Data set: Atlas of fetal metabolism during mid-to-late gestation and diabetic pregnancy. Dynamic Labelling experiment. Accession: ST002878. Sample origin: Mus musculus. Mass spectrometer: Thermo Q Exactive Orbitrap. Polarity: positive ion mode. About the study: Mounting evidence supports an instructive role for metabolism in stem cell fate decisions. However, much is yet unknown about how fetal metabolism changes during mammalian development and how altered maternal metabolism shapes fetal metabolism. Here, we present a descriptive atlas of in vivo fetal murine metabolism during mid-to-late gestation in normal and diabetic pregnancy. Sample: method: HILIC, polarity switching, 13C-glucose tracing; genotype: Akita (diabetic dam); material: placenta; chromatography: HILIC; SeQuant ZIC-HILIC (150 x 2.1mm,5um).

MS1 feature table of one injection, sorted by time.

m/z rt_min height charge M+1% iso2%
570.8444 0.30 5.1e3 - - -
698.7898 0.30 4.7e3 - - -
95.0857 0.36 8.1e4 - - -
423.9594 0.36 6.0e3 - - -
568.7816 0.36 2.7e3 - - -
488.4150 0.36 2.3e3 - - -
381.8759 0.36 2.0e3 - - -
463.9516 0.41 2.9e3 - - -
613.9404 0.41 1.9e3 - - -
464.8809 0.41 1.8e3 - - -
402.8806 0.47 1.1e4 - - -
112.0987 0.47 5.0e3 - - -
327.0766 0.47 2.6e3 - - -
584.8046 0.47 2.5e3 - - -
88.0218 0.47 2.0e3 - - -
463.1442 0.47 1.7e3 - - -
500.8226 0.52 2.3e3 - - -
288.8957 0.52 2.0e3 - - -
569.9148 0.58 2.2e3 - - -
112.0172 0.58 2.0e3 - - -
103.1312 0.58 1.6e3 - - -
112.1251 0.64 5.2e3 - - -
138.0908 0.64 2.4e3 - - -
140.0701 0.64 2.3e3 - - -
76.0397 0.64 2.0e3 - - -
300.1427 0.70 2.2e3 - - -
440.8279 0.75 2.7e3 - - -
87.0443 0.75 2.7e3 - - -
482.8204 0.75 2.4e3 - - -
275.2568 0.75 1.6e3 - - -
182.1171 0.75 1.5e3 - - -
95.0857 0.81 8.3e4 - - -
112.1079 0.81 3.5e4 - - -
266.9135 0.81 5.1e3 - - -
375.9539 0.81 2.7e3 - - -
482.4029 0.81 2.4e3 - - -
133.0856 0.81 2.3e3 - - -
172.1094 0.81 2.1e3 - - -
171.1446 0.81 1.8e3 - - -
279.1000 0.81 1.7e3 - - -
304.2467 0.81 1.6e3 - - -
165.1017 0.81 1.6e3 - - -
126.0548 0.86 2.4e3 - - -
98.0714 0.86 2.2e3 - - -
272.2571 0.86 1.9e3 - - -
194.1363 0.86 1.9e3 - - -
388.2098 0.86 1.8e3 - - -
285.1796 0.86 1.7e3 - - -
146.0807 0.86 1.6e3 - - -
376.8568 0.92 3.7e3 - - -
115.0502 0.92 2.3e3 - - -
101.1155 0.92 2.0e3 - - -
570.4545 0.92 1.6e3 - - -
314.0162 0.97 5.4e3 - - -
392.8224 0.97 4.3e3 - - -
226.9037 1.03 1.5e4 - - -
352.8305 1.03 6.6e3 - - -
458.7939 1.03 3.4e3 - - -
244.8696 1.03 2.4e3 - - -
188.9086 1.03 2.2e3 - - -
410.7887 1.03 1.9e3 - - -
342.8201 1.09 2.2e3 - - -
354.0083 1.09 2.2e3 - - -
304.8250 1.09 2.1e3 - - -
309.9825 1.09 2.1e3 - - -
292.0343 1.15 9.8e3 - - -
350.8333 1.15 9.7e3 - - -
82.9452 1.15 6.8e3 - - -
286.8589 1.15 6.6e3 - - -
390.8260 1.15 6.0e3 - - -
180.8954 1.15 3.5e3 - - -
294.0313 1.15 3.0e3 - - -
419.9796 1.15 2.9e3 - - -
496.7890 1.15 2.6e3 - - -
302.8901 1.15 2.3e3 - - -
169.0967 1.15 2.2e3 - - -
246.8665 1.15 2.1e3 - - -
364.8641 1.15 1.9e3 - - -
167.1425 1.15 1.7e3 - - -
130.0495 1.15 1.7e3 - - -
284.8621 1.21 9.0e3 - - -
456.7969 1.21 5.3e3 - - -
178.8983 1.21 4.8e3 - - -
269.9902 1.21 3.8e3 - - -
103.9557 1.21 2.4e3 - - -
120.9402 1.21 2.3e3 - - -
130.0317 1.21 2.3e3 - - -
344.8173 1.21 2.1e3 - - -
297.1584 1.21 1.9e3 - - -
129.1271 1.21 1.8e3 - - -
80.9482 1.26 1.6e4 - - -
408.7918 1.26 2.8e3 - - -
302.8279 1.26 2.7e3 - - -
349.9926 1.26 2.4e3 - - -
148.0340 1.32 3.1e3 - - -
158.1647 1.32 2.1e3 - - -
184.9654 1.32 2.1e3 - - -
280.1610 1.32 1.6e3 - - -
112.1088 1.38 2.7e4 - - -
112.0759 1.38 5.2e3 - - -
